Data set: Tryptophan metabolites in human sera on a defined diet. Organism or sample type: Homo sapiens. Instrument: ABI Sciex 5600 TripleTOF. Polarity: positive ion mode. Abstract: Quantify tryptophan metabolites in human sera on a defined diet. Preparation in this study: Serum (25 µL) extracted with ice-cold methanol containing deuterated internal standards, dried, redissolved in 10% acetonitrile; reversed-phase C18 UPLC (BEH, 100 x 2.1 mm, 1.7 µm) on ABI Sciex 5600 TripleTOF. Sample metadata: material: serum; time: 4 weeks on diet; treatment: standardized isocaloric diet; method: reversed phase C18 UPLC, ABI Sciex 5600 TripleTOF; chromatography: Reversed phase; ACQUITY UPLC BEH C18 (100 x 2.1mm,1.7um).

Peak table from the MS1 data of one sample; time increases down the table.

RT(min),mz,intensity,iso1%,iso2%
12.88,252.260,8.6e2,-,-
12.92,271.272,4.3e3,-,-
12.92,423.333,3.9e3,-,-
12.92,356.394,2.7e3,-,-
12.92,122.107,1.2e3,-,-
12.92,373.299,1.1e3,-,-
13.00,357.320,3.1e4,-,-
13.03,400.389,3.5e4,-,-
13.03,497.331,2.2e4,28,-
13.03,457.333,1.7e4,29,-
13.03,339.254,1.0e4,18,-
13.03,256.255,8.4e3,19,-
13.03,299.256,6.4e3,-,-
13.03,278.240,6.0e3,-,-
13.03,338.305,5.9e3,-,-
13.03,475.346,3.3e3,34,-
13.03,450.411,1.9e3,-,-
13.03,461.329,1.7e3,-,-
13.03,267.186,1.6e3,-,-
13.03,254.275,1.3e3,18,-
13.07,415.260,2.8e4,-,-
13.07,437.244,2.2e4,-,-
13.11,336.289,8.4e3,23,-
13.11,314.304,4.2e3,25,-
13.11,296.291,4.1e3,17,-
13.11,425.301,3.7e3,24,-
13.11,385.303,2.4e3,23,-
13.11,167.086,1.9e3,11,-
13.15,426.408,4.1e4,9,-
13.15,195.121,2.4e3,11,-
13.15,334.349,1.7e3,29,-
13.15,437.350,1.2e3,-,-
13.15,415.365,1.1e3,41,-
13.15,153.142,9.6e2,-,-
13.19,468.363,3.0e4,-,-
13.19,318.276,5.0e3,20,4
13.19,492.366,1.1e3,34,-
13.19,414.406,9.8e2,-,-
13.19,353.234,8.7e2,-,-
13.23,437.247,1.7e3,-,-
13.23,357.343,1.6e3,-,-
13.23,249.211,1.5e3,-,-
13.23,381.280,1.2e3,-,-
13.23,469.343,8.7e2,-,-
13.26,380.300,3.6e4,-,-
13.26,402.285,3.5e3,-,-
13.26,397.303,1.2e3,29,-
13.26,438.350,1.0e3,-,-
13.26,430.428,9.4e2,-,-
13.30,257.203,2.1e4,-,-
13.30,471.352,5.0e3,-,-
13.30,279.188,4.1e3,-,-
13.30,428.325,4.0e3,-,-
13.30,489.363,3.2e3,-,-
13.30,337.143,1.4e3,-,-
13.30,171.118,1.1e3,-,-
13.34,468.363,1.0e5,43,-
13.34,491.354,7.9e3,-,-
13.34,278.278,7.2e3,20,-
13.34,423.249,1.5e3,-,-
13.34,261.250,1.0e3,24,-
13.38,432.357,1.8e3,-,-
13.38,415.351,1.0e3,-,-
13.38,495.888,8.7e2,-,-
13.42,357.320,2.6e4,-,-
13.42,353.271,4.1e3,-,-
13.42,398.262,3.3e3,26,-
13.42,439.318,2.5e3,-,-
13.42,375.333,1.9e3,-,-
13.42,339.307,1.7e3,-,-
13.42,451.367,1.6e3,-,-
13.42,498.369,1.5e3,45,-
13.42,399.317,1.1e3,-,-
13.42,480.366,1.1e3,-,-
13.42,275.193,9.9e2,-,-
13.42,253.208,8.3e2,-,-
13.46,294.275,5.7e3,24,-
13.46,316.260,5.3e3,20,-
13.46,429.424,3.3e3,-,-
13.46,382.316,3.1e3,-,-
13.46,270.272,2.9e3,26,-
13.46,431.348,2.7e3,-,-
13.46,292.258,2.5e3,-,-
13.46,432.323,2.4e3,33,-
13.46,410.306,1.7e3,50,-
13.46,409.361,8.6e2,-,-
13.49,334.273,3.1e3,22,-
13.49,312.289,9.2e2,-,-
13.53,452.330,1.8e4,19,-
13.53,281.298,8.5e3,-,-
13.53,321.296,4.3e3,-,-
13.53,307.297,3.2e3,22,-
13.53,474.314,1.2e3,-,-
13.57,494.381,2.9e5,43,9
13.57,485.368,3.1e4,29,-
13.57,263.265,5.7e3,21,-
13.57,245.252,1.8e3,20,-
13.61,60.048,1.7e3,-,-
13.65,478.350,1.5e4,25,7
13.65,336.289,4.3e3,22,-
13.65,200.221,4.2e3,-,-
13.65,413.315,3.1e3,-,-
13.65,344.355,9.1e2,-,-
13.69,480.883,1.4e3,77,-
13.69,334.347,1.3e3,25,-
13.69,483.864,1.1e3,-,-
13.69,214.202,1.1e3,11,-
13.69,472.370,1.0e3,52,-
13.72,482.381,4.6e4,-,-
13.72,318.276,2.1e4,16,-
13.72,408.356,1.7e4,26,4
13.72,228.220,1.4e4,16,2
13.72,244.217,7.6e3,19,-
13.72,226.204,5.0e3,14,-
13.72,221.198,4.5e3,27,9
13.72,250.204,3.7e3,16,-
13.72,362.344,3.2e3,21,-
13.72,461.346,3.1e3,50,-
13.72,439.331,2.3e3,37,-
13.72,211.191,2.2e3,20,-
13.72,266.201,2.1e3,-,-
13.72,209.176,1.8e3,14,-
13.72,227.188,1.5e3,-,-
13.72,431.436,1.5e3,31,-
13.72,193.178,1.4e3,16,-
13.72,198.205,1.4e3,23,-
13.72,443.400,1.4e3,-,-
13.72,458.867,1.2e3,52,-
13.72,450.353,1.2e3,46,-
13.72,368.357,1.1e3,-,-
13.72,208.191,1.0e3,-,-
13.72,249.197,9.2e2,-,-
13.72,436.851,9.0e2,38,-
13.72,175.165,8.9e2,15,-
13.72,173.150,8.9e2,17,-
13.72,191.162,8.9e2,-,-
13.76,280.294,4.0e4,-,-
13.76,320.292,2.2e4,-,-
13.76,417.314,1.5e3,45,-
13.80,478.349,3.9e4,22,-
13.84,296.291,2.8e4,19,-
13.84,279.679,2.3e3,-,-
13.84,288.666,8.4e2,-,-
13.88,369.394,2.7e4,35,5
13.88,451.284,4.8e3,-,-
13.88,413.315,3.1e3,-,-
13.88,429.298,2.8e3,-,-
13.88,324.251,1.3e3,-,-
13.88,395.298,1.1e3,34,-
13.88,490.400,1.0e3,-,-
13.92,278.278,1.2e3,-,-
13.95,496.398,3.3e5,48,10
13.95,454.346,4.8e3,-,-
13.95,478.386,3.0e3,45,-
13.95,277.246,2.6e3,-,-
13.95,295.259,2.0e3,-,-
13.99,490.372,2.6e3,45,-
13.99,279.263,2.5e3,-,-
13.99,487.894,1.2e3,64,-
14.03,235.195,1.2e3,-,-
14.07,451.283,4.3e3,-,-
14.07,468.355,2.0e3,54,-
14.07,457.362,9.3e2,43,-
14.07,465.877,8.9e2,-,-
14.11,454.346,1.0e4,27,-
14.15,267.677,8.4e2,34,-
14.18,496.397,2.6e5,-,-
14.18,497.400,1.6e5,23,6
14.18,478.385,3.1e3,-,-
14.18,464.338,9.3e2,-,-
14.22,432.321,9.9e2,-,-
14.26,298.307,8.1e3,31,-
14.26,443.316,5.7e3,25,-
14.26,318.276,1.2e3,-,-
14.26,263.265,1.2e3,-,-
14.26,424.323,8.7e2,53,-
14.30,320.292,9.7e3,24,-
14.30,280.294,6.6e3,-,-
14.30,214.202,9.4e2,-,-
14.34,335.164,7.5e3,-,-
14.34,303.266,3.3e3,-,-
14.34,313.179,1.9e3,-,-
14.34,205.107,1.4e3,-,-
14.34,498.383,8.4e2,-,-
14.38,284.326,5.0e4,19,2
14.38,280.687,1.9e3,-,-
14.38,219.197,9.4e2,-,-
14.41,480.367,2.9e4,24,5
14.45,298.307,1.1e4,-,-
14.45,482.417,1.1e4,23,-
14.45,438.349,1.3e3,42,-
14.49,497.378,1.4e3,-,-
14.49,475.364,1.4e3,30,-
14.49,393.268,8.9e2,-,-
14.53,320.292,1.7e4,22,-
14.53,280.294,1.1e4,-,-
14.53,308.329,4.8e3,25,-
14.53,301.174,3.3e3,18,-
14.53,348.327,2.6e3,28,-
14.53,449.343,2.2e3,31,-
14.53,263.265,1.9e3,21,-
14.53,287.232,8.7e2,-,-
14.57,489.340,2.1e3,27,-
14.57,297.276,1.3e3,-,-
14.57,338.306,1.1e3,-,-
14.57,364.324,9.9e2,37,-
14.61,413.315,4.0e3,26,-
14.61,257.275,2.8e3,-,-
14.61,395.266,9.0e2,35,37
14.64,479.318,9.8e3,-,-
14.64,457.333,3.9e3,-,-
14.64,465.336,3.2e3,23,-
14.64,425.339,2.3e3,36,-
14.64,474.363,1.0e3,-,-
14.64,407.327,1.0e3,34,-
14.68,214.202,9.6e3,14,-
14.68,212.186,6.6e3,-,-
14.68,236.187,2.9e3,-,-
14.68,197.174,2.6e3,-,-
14.68,195.157,2.4e3,-,-
14.68,228.220,1.3e3,-,-
14.68,149.146,1.0e3,-,-
14.72,464.367,2.8e3,26,-
14.72,350.270,1.4e3,26,-
14.76,200.184,4.4e3,16,-
14.76,183.156,1.8e3,-,-
14.76,222.170,1.6e3,-,-
14.76,135.129,1.1e3,-,-
14.80,479.318,1.9e4,29,-
14.80,458.337,3.4e3,-,-
14.84,228.255,1.6e4,17,-
14.84,324.326,3.3e3,26,-
14.84,346.311,2.6e3,-,-
14.84,226.204,1.0e3,-,-
14.84,242.237,9.2e2,24,-
14.87,407.290,8.9e2,-,-
14.91,214.201,4.1e4,-,-
14.91,230.199,1.7e4,12,-
14.91,197.173,9.3e3,-,-
14.91,207.180,7.9e3,-,-
14.91,236.187,6.8e3,-,-
14.91,213.171,4.8e3,-,-
14.91,252.184,4.4e3,-,-
14.91,179.159,4.1e3,-,-
14.91,161.147,2.3e3,-,-
14.91,167.158,2.0e3,-,-
14.91,235.179,1.2e3,-,-
14.91,95.093,8.4e2,-,-
14.95,451.217,6.3e3,23,-
14.95,473.202,2.5e3,-,-
14.95,375.365,1.2e3,28,-
14.99,352.285,4.6e4,18,2
14.99,172.150,1.9e4,-,-
14.99,155.121,1.4e4,-,-
14.99,153.106,1.2e4,-,-
14.99,194.135,8.8e3,-,-
14.99,109.110,8.2e3,-,-
14.99,200.185,8.1e3,-,-
14.99,135.093,8.1e3,-,-
14.99,306.274,5.8e3,18,-
14.99,312.288,3.6e3,-,-
14.99,350.270,3.5e3,-,-
14.99,125.107,3.3e3,-,-
14.99,183.156,2.9e3,-,-
14.99,107.094,2.3e3,-,-
14.99,166.135,1.2e3,-,-
14.99,93.077,1.1e3,-,-
14.99,91.061,9.4e2,-,-
14.99,163.128,8.8e2,-,-
15.07,401.336,2.4e3,-,-
15.10,482.380,4.0e3,-,-
15.10,208.151,2.2e3,-,-
15.10,281.695,1.3e3,-,-
15.10,410.811,9.6e2,-,-
15.10,122.107,8.8e2,-,-
15.10,478.386,8.7e2,37,30
15.18,493.335,1.0e4,35,-
15.18,488.380,1.7e3,-,-
15.18,324.326,1.2e3,-,-
15.22,172.149,2.3e4,10,-
15.22,155.121,1.7e4,9,-
15.22,188.147,1.2e4,10,-
15.22,109.110,9.7e3,-,-
15.22,194.134,6.6e3,-,-
15.22,153.105,3.6e3,-,-
15.22,125.107,3.2e3,-,-
15.22,278.278,1.4e3,32,-
15.22,312.288,1.1e3,-,-
15.22,107.094,1.0e3,-,-
15.22,97.109,9.8e2,-,-
15.22,328.228,9.4e2,-,-
15.26,352.286,2.0e4,-,-
15.26,254.275,1.6e4,21,-
15.26,306.274,4.4e3,-,-
15.26,441.333,1.2e3,24,-
15.26,375.364,1.1e3,-,-
15.26,166.135,9.5e2,-,-
15.30,310.345,2.0e4,22,-
15.30,209.211,2.3e3,-,-
15.30,227.225,1.5e3,-,-
15.30,191.199,8.6e2,-,-
15.33,312.359,2.1e3,21,-
15.33,333.317,1.8e3,32,-
15.37,315.210,1.7e3,-,-
15.37,315.291,9.1e2,51,-
15.41,482.380,2.0e4,30,-
15.41,309.237,8.4e2,25,-
15.45,281.693,1.7e3,36,-
15.49,254.274,5.4e3,28,-
15.56,421.305,3.6e3,31,-
15.56,399.320,1.7e3,8,-
15.60,429.368,1.2e3,23,-
15.60,473.400,1.2e3,22,-
15.64,199.189,9.8e2,24,-
15.64,427.354,8.9e2,32,-
15.64,227.224,8.3e2,-,-
15.68,283.294,2.7e4,21,3
15.68,265.281,2.1e4,20,2
15.68,451.218,5.2e3,18,-
15.68,247.268,4.2e3,20,2
15.68,473.201,2.0e3,-,-
15.68,213.207,1.0e3,-,-
15.68,185.172,8.5e2,16,-
15.72,348.327,2.9e3,28,-
15.72,326.342,2.5e3,20,-
15.76,280.294,6.8e4,-,-
15.76,336.364,5.7e3,29,-
15.76,491.428,1.0e3,34,-
15.79,485.368,8.8e3,25,-
15.79,376.361,2.9e3,29,-
15.79,449.201,2.4e3,18,-
15.79,469.443,1.5e3,38,-
15.83,329.305,3.2e3,21,-
15.83,311.293,1.5e3,-,-
15.83,308.329,1.3e3,-,-
15.87,427.355,1.1e3,-,-
15.87,467.355,1.0e3,28,-
15.95,466.384,3.2e3,31,-
16.02,280.294,5.2e4,27,3
16.02,263.265,7.9e3,23,-
16.02,302.279,2.3e3,24,-
16.02,245.253,2.3e3,23,-
16.14,310.346,1.6e3,21,11
16.22,268.293,3.4e3,16,-
16.22,56.052,1.4e3,-,-
16.22,255.224,1.1e3,-,-
16.25,380.321,2.2e3,25,-
16.25,352.361,1.4e3,29,-
16.25,374.345,1.3e3,25,-
16.37,283.294,1.8e3,20,-
16.37,265.281,1.3e3,19,-
16.41,336.317,1.8e3,-,-
16.45,355.324,3.9e3,-,-
16.45,200.184,2.5e3,-,-
16.45,337.313,2.2e3,-,-
16.45,377.310,1.6e3,-,-
16.45,198.169,1.5e3,-,-
16.45,499.386,1.5e3,-,-
16.45,183.156,1.1e3,-,-
16.45,435.446,1.1e3,30,-
16.48,380.321,5.3e3,27,5
16.48,435.322,1.1e3,33,-
16.60,228.220,2.3e3,-,-
16.60,336.819,1.0e3,-,-
16.60,226.204,8.4e2,-,-
16.64,279.263,1.5e4,27,-
16.64,338.380,9.9e3,32,6
16.64,328.300,1.6e3,41,-
16.64,184.092,1.3e3,10,-
16.64,487.417,1.3e3,25,21
16.64,443.386,1.2e3,32,-
16.64,261.249,1.1e3,-,-
16.64,474.523,9.1e2,23,-
16.64,319.335,8.9e2,22,-
16.68,329.308,7.1e3,57,-
16.68,437.339,2.5e3,-,-
16.68,415.353,1.2e3,-,-
16.71,336.364,9.7e3,25,-
16.87,256.290,1.9e5,-,-
16.87,257.295,5.8e4,11,-
16.87,380.321,4.2e3,22,-
16.87,222.169,1.3e3,-,-
16.87,278.274,1.3e3,-,-
16.87,393.342,8.9e2,-,-
16.91,200.184,2.1e3,-,-
16.91,216.181,1.5e3,-,-
16.91,183.156,1.2e3,-,-
16.91,334.309,9.9e2,-,-
17.02,413.314,1.5e4,39,8
17.02,60.048,1.2e3,-,-
17.06,391.329,9.3e3,37,10
17.06,399.370,2.0e3,-,-
17.06,56.052,1.1e3,5,-
17.10,356.335,3.3e3,58,-
17.10,279.189,2.2e3,20,-
17.10,352.256,1.8e3,-,-
17.10,149.037,1.8e3,13,-
17.10,261.176,1.5e3,19,-
17.10,398.809,1.4e3,-,-
17.10,280.294,1.2e3,-,-
